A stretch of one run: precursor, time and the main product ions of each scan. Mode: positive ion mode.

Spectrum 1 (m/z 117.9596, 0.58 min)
#m/z|rel. int.
58.0649|100
59.0728|62
76.9328|8
59.9301|4
94.9433|3
72.9369|2
57.9347|1

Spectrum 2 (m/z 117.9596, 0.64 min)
#m/z|rel. int.
58.0649|100
59.0727|62
76.9327|8
94.9433|3
59.9300|3
57.9346|1
72.9369|1

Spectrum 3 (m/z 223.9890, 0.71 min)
#m/z|rel. int.
190.9883|100
134.9986|90
162.9936|85
116.9881|68
144.9832|31
172.9781|27
218.9835|25
98.9776|20
153.0092|13
126.9725|8
200.9727|7
68.9820|6
154.9674|5
86.9925|3
181.0034|1
182.9620|1
105.0030|1

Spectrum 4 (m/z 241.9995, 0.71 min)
#m/z|rel. int.
190.9888|100
172.9783|85
218.9840|59
200.9732|55
162.9939|42
134.9989|42
116.9883|41
144.9833|36
154.9677|20
98.9777|16
126.9727|10
182.9629|9
84.9596|5
153.0095|3
86.9926|3
68.9821|2

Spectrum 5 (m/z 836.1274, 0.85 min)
#m/z|rel. int.
275.9934|100
294.0037|21
306.0036|15
211.9169|14
233.9824|14
215.9722|7
229.9283|6
331.9570|5
332.3459|5
370.3164|4
454.9704|4
233.7580|4
160.8970|3
104.0715|3

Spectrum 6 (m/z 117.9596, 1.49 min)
#m/z|rel. int.
58.0649|100
59.0727|61
76.9327|6
59.9300|3
94.9432|3

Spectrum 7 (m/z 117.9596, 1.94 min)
#m/z|rel. int.
58.0649|100
59.0727|63
76.9327|7
94.9433|3
59.9300|3

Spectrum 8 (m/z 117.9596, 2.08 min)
#m/z|rel. int.
58.0649|100
59.0728|63
76.9328|6
59.9300|3
94.9433|3
57.9346|1

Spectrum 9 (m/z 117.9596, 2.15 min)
#m/z|rel. int.
58.0649|100
59.0727|64
76.9327|6
59.9300|3
94.9432|3

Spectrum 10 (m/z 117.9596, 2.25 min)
#m/z|rel. int.
58.0649|100
59.0728|63
76.9328|5
94.9433|3
59.9300|3

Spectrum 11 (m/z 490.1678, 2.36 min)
#m/z|rel. int.
120.0450|100
361.1281|84
343.1177|83
224.0794|47
132.0452|31
206.0686|22
196.0839|17
258.0886|12
361.0765|12
212.0766|8
347.8561|6
448.0196|6

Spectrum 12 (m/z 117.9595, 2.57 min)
#m/z|rel. int.
58.0649|100
59.0727|63
76.9327|5
94.9432|2
59.9300|2
91.0538|1

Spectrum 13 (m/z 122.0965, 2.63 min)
#m/z|rel. int.
105.0696|100
79.0540|37
103.0540|19
95.0489|18
122.0962|14
77.0383|5
62.9288|5
78.9967|3
53.0386|2
107.0726|2
97.0078|1
80.9302|1
58.9948|1
81.0696|1
65.0393|1

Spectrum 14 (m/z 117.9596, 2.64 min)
#m/z|rel. int.
58.0649|100
59.0728|64
76.9328|4
59.9301|2
94.9433|1
95.0490|1

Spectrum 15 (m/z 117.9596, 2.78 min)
#m/z|rel. int.
58.0650|100
59.0728|62
76.9328|6
59.9301|2
94.9434|2

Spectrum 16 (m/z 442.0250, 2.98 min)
#m/z|rel. int.
147.0439|100
268.9928|35
273.0760|21
244.9924|13
280.9927|11
182.9768|8
164.9662|7
123.0437|6
311.0025|6
299.0036|5
295.0084|4
290.1035|3
177.0552|3
93.0759|2
206.1946|2
206.2214|2
138.9303|2
67.9257|2

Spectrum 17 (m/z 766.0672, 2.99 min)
#m/z|rel. int.
147.0440|100
285.9930|26
259.9769|22
272.9847|21
260.9842|16
275.9717|13
219.9821|10
157.9662|7
278.9961|7
173.9613|7
277.9876|6
191.9866|6
245.9974|6
218.9738|5
305.9673|5
233.9974|5
119.0490|4
144.9581|4

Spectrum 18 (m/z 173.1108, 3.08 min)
#m/z|rel. int.
55.9342|100
72.9369|25
90.9474|16
128.9506|9
131.0637|8
96.9607|7
73.9447|7
89.0417|6
105.9345|5
55.0541|5
113.9635|5
71.9291|5
114.9713|3
90.9031|3
107.9503|3
173.1109|3
72.0805|2
116.9659|2

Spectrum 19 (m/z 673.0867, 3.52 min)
#m/z|rel. int.
462.0021|100
343.9968|51
314.9950|25
354.9895|24
257.0440|23
480.0122|18
372.9998|18
452.0179|18
331.9973|17
367.9969|16
359.9914|16
346.9839|15
481.0204|14
434.0078|13
341.9816|13
342.9890|13
476.0174|12
340.0022|11

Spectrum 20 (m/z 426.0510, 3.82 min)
#m/z|rel. int.
246.9924|100
223.9765|65
343.9970|41
241.9871|18
314.9948|13
177.0545|11
265.0027|10
237.9558|8
264.1228|8
316.0021|8
194.9736|7
217.9901|6
221.9608|3
205.9668|3
334.0125|3
301.9869|2
297.9911|2
222.9691|2

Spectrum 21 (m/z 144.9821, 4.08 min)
#m/z|rel. int.
62.9292|100
103.9559|12
55.9346|11
121.9669|7
78.9973|6
130.9827|6
97.0080|5
100.1124|5
122.0200|4
55.0544|3
116.9667|3
98.9556|3
67.9350|2
72.0810|2
104.0093|2
112.9712|2
80.0252|1
112.8732|1

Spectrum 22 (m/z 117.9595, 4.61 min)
#m/z|rel. int.
58.0650|100
59.0729|63
76.9329|7
94.9435|3
59.9301|3
95.0491|1

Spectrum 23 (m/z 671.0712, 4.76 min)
#m/z|rel. int.
492.0133|100
343.9973|39
462.0026|22
477.9979|19
407.0757|14
452.0186|11
479.0039|10
460.9955|9
287.0558|9
463.0115|9
389.0653|9
450.0014|8
459.9906|7
345.9745|7
504.0111|6
489.9964|6
480.0123|6
341.9828|6

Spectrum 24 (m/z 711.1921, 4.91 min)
#m/z|rel. int.
147.0462|100
391.0883|18
379.0882|18
337.0755|12
409.0992|11
325.0757|7
525.1277|6
471.1086|4
573.1439|4
295.0656|4
367.0838|4
307.0640|4
361.0743|4
555.1280|3
349.0757|3
119.0499|3
147.0252|3
355.0860|3

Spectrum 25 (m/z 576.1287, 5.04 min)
#m/z|rel. int.
286.0481|100
258.0528|57
287.0558|56
353.0328|44
285.0402|31
269.0453|23
354.0564|13
288.0598|11
123.0440|11
299.0541|10
409.0569|8
89.8985|7
251.0021|7
285.0732|6
449.4584|6

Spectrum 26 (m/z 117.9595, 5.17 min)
#m/z|rel. int.
58.0649|100
59.0727|65
76.9327|7
59.9300|4
94.9433|2
95.0488|2

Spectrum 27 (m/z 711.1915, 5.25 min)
#m/z|rel. int.
147.0462|100
177.0574|70
391.0884|32
379.0879|22
409.1002|16
337.0748|12
325.0742|12
349.0768|10
361.0761|10
313.0751|9
525.1258|7
355.0826|7
483.1130|7
555.1348|6
427.1119|6
393.4148|6
119.0500|5
96.8605|5

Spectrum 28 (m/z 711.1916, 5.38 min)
#m/z|rel. int.
147.0462|100
427.1097|23
391.0876|14
379.0865|13
337.0757|12
409.0988|9
355.0833|6
455.1175|4
307.0654|4
119.0499|4
397.0992|4
453.0992|4
325.0755|4
349.0738|3
313.0758|3
445.1140|3
284.8049|3
433.0938|3

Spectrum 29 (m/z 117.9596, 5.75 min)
#m/z|rel. int.
58.0649|100
59.0728|63
76.9328|6
59.9300|3
94.9433|2
95.0489|2

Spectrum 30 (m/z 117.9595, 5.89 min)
#m/z|rel. int.
58.0650|100
59.0728|62
76.9328|6
59.9301|2
94.9434|2

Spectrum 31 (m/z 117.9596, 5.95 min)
#m/z|rel. int.
58.0649|100
59.0727|60
76.9327|5
94.9433|2
59.9300|2

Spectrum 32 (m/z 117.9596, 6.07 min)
#m/z|rel. int.
58.0649|100
59.0727|64
76.9326|4
59.9300|2
94.9431|2
95.0488|1

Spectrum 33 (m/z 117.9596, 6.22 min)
#m/z|rel. int.
58.0653|100
59.0732|58
76.9333|4
59.9304|2
94.9440|2

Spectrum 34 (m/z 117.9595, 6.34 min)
#m/z|rel. int.
58.0649|100
59.0728|62
76.9327|3
94.9434|2
59.9301|2

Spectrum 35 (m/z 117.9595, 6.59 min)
#m/z|rel. int.
58.0653|100
59.0731|62
76.9332|3
59.9304|1
94.9437|1

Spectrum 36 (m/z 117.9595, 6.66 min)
#m/z|rel. int.
58.0649|100
59.0727|61
76.9327|3
59.9301|2
94.9433|1

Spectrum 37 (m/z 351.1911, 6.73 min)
#m/z|rel. int.
98.0604|100
209.0825|67
167.0713|32
194.0581|5
165.0561|5
347.8808|4
171.0747|4
173.9942|4

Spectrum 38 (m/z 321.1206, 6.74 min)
#m/z|rel. int.
180.0781|100
177.0547|46
208.0731|30
165.0545|25
176.0464|10
167.0703|10
148.0514|6
147.0441|6
193.0495|5
137.0594|5
119.0489|4
114.0544|4
146.0355|4
207.0655|3
149.0589|3
161.0234|2
161.0592|2
179.0339|2

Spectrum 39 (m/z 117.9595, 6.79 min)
#m/z|rel. int.
58.0649|100
59.0727|62
95.0488|3
76.9327|2

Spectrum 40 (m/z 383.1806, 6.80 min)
#m/z|rel. int.
229.0473|100
207.0651|22
175.0388|20
193.0491|16
114.0545|13
179.0698|10
133.0282|6
147.0437|6
198.0284|4
347.1149|4
119.0495|4
169.0488|4
183.0645|3
269.1974|3
152.0701|3
315.3854|3
284.8667|3
365.7534|3

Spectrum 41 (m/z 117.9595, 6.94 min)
#m/z|rel. int.
58.0649|100
59.0727|64
76.9327|2

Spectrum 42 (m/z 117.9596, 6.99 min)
#m/z|rel. int.
58.0649|100
59.0728|63
76.9327|3
94.9432|1
59.9301|1

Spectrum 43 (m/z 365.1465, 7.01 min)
#m/z|rel. int.
180.0780|100
177.0546|54
208.0728|40
165.0545|21
176.0464|13
148.0516|7
98.0598|7
147.0440|6
193.0493|5
167.0701|4
137.0595|4
207.0647|3
146.0362|2
119.0488|2
149.0594|2
91.0541|2
133.0289|1
166.0627|1

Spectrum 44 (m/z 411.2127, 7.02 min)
#m/z|rel. int.
209.0810|100
98.0598|90
167.0701|37
390.7054|4

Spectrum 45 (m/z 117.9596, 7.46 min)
#m/z|rel. int.
58.0649|100
59.0727|63
76.9328|3
59.9301|1
94.9432|1

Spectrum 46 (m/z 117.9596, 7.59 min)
#m/z|rel. int.
58.0649|100
59.0728|64
76.9327|3
94.9433|1
59.9300|1

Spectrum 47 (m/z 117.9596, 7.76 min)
#m/z|rel. int.
58.0649|100
59.0727|60
76.9327|3
59.9300|1
94.9434|1

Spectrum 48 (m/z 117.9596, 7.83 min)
#m/z|rel. int.
58.0653|100
59.0731|62
76.9332|3
59.9304|1

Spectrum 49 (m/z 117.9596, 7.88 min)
#m/z|rel. int.
58.0653|100
59.0731|62
76.9332|2
59.9305|1
94.9440|1

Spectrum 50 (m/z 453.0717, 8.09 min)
#m/z|rel. int.
222.0890|100
194.0939|28
191.0708|15
179.0706|10
335.1364|8
102.9512|4
274.9339|4
187.9756|4
347.1306|4
208.8989|4

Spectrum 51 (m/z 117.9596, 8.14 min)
#m/z|rel. int.
58.0649|100
59.0727|63
76.9327|3
59.9300|1

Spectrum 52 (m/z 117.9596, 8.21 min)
#m/z|rel. int.
58.0649|100
59.0727|65
76.9327|3

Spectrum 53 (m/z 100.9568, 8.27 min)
#m/z|rel. int.
59.0602|100
60.0442|39
58.0286|12
66.0071|5

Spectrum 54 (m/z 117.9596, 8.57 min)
#m/z|rel. int.
58.0649|100
59.0727|62
76.9327|3
95.0488|2
59.9300|1

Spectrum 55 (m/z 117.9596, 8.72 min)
#m/z|rel. int.
58.0650|100
59.0729|61
76.9329|3
94.9435|1
95.0491|1

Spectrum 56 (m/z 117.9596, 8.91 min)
#m/z|rel. int.
58.0649|100
59.0728|64
76.9328|3
95.0490|1
94.9433|1
59.9300|1

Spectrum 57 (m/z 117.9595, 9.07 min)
#m/z|rel. int.
58.0649|100
59.0728|64
76.9327|3
95.0489|1
59.9301|1

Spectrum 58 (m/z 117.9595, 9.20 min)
#m/z|rel. int.
58.0649|100
59.0727|63
76.9327|3
94.9431|1
95.0488|1

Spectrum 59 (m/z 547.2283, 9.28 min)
#m/z|rel. int.
167.0701|100
209.0809|92
177.0543|12
209.1026|7
199.9593|4
81.9235|3
116.8504|3

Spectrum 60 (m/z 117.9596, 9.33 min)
#m/z|rel. int.
58.0649|100
59.0727|61
76.9327|3
59.9301|1

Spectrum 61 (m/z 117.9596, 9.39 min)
#m/z|rel. int.
58.0649|100
59.0727|63
76.9327|2
95.0489|1
94.9432|1

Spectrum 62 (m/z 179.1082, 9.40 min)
#m/z|rel. int.
55.9342|100
57.0333|22
128.9507|15
96.9608|11
114.9711|7
68.9424|3
114.9483|3
91.0544|2
133.0646|2
146.9613|2
105.0695|2
96.9377|2
88.9682|2
79.0538|1
96.8961|1
124.9671|1
95.0491|1
70.9574|1

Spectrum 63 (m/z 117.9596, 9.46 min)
#m/z|rel. int.
58.0649|100
59.0727|62
76.9327|2
59.9300|1
95.0489|1

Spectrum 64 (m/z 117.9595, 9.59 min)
#m/z|rel. int.
58.0653|100
59.0731|62
76.9332|3
95.0497|2
94.9438|1
59.9305|1

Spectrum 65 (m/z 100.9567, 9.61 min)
#m/z|rel. int.
59.0602|100
60.0442|32
58.0285|8
56.0573|4

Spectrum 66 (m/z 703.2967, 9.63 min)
#m/z|rel. int.
657.2669|100
658.2737|84
685.2978|65
674.2697|47
497.1908|32
556.2051|30
557.2130|25
555.1962|24
630.2426|24
659.2733|19
631.2507|18
629.2352|17
633.2652|10
445.1942|9
573.2180|8
644.2588|6
498.1993|6
515.2011|5

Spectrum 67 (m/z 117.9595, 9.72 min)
#m/z|rel. int.
58.0649|100
59.0727|65
76.9327|2
95.0488|1
59.9301|1
94.9433|1

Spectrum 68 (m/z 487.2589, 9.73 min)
#m/z|rel. int.
201.0545|100
218.1538|16
98.0595|11
273.2383|5
117.0933|4

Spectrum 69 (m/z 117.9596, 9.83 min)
#m/z|rel. int.
58.0653|100
59.0731|63
76.9332|2
59.9304|1
95.0496|1
94.9438|1

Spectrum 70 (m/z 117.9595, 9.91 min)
#m/z|rel. int.
58.0649|100
59.0727|64
76.9327|2
95.0489|1
59.9300|1

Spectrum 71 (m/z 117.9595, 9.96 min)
#m/z|rel. int.
58.0649|100
59.0727|63
76.9327|2
95.0489|1
59.9300|1
94.9435|1

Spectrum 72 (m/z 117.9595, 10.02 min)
#m/z|rel. int.
58.0649|100
59.0727|64
76.9327|3
95.0488|1
59.9299|1

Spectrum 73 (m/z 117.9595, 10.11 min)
#m/z|rel. int.
58.0649|100
59.0727|64
76.9327|3
95.0488|3
59.9300|1
94.9432|1

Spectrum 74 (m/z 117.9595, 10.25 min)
#m/z|rel. int.
58.0649|100
59.0727|63
76.9327|2
95.0488|2
94.9431|1

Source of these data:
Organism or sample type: Piper
MS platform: Orbitrap ID-X
Preparation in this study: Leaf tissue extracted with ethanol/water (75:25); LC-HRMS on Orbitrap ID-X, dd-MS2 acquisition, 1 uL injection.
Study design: Twenty-seven Piper species were profiled by untargeted LC-HRMS to survey their chemistry, especially alkaloids. Leaf extracts were analysed in data-dependent acquisition mode. Each run is a different species.
Run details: material: leaf; method: LC-HRMS Orbitrap ID-X, dd-MS2, 1 uL injection; extract: ethanol/water 75:25
Data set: Piper Plants LC-HRMS Screening
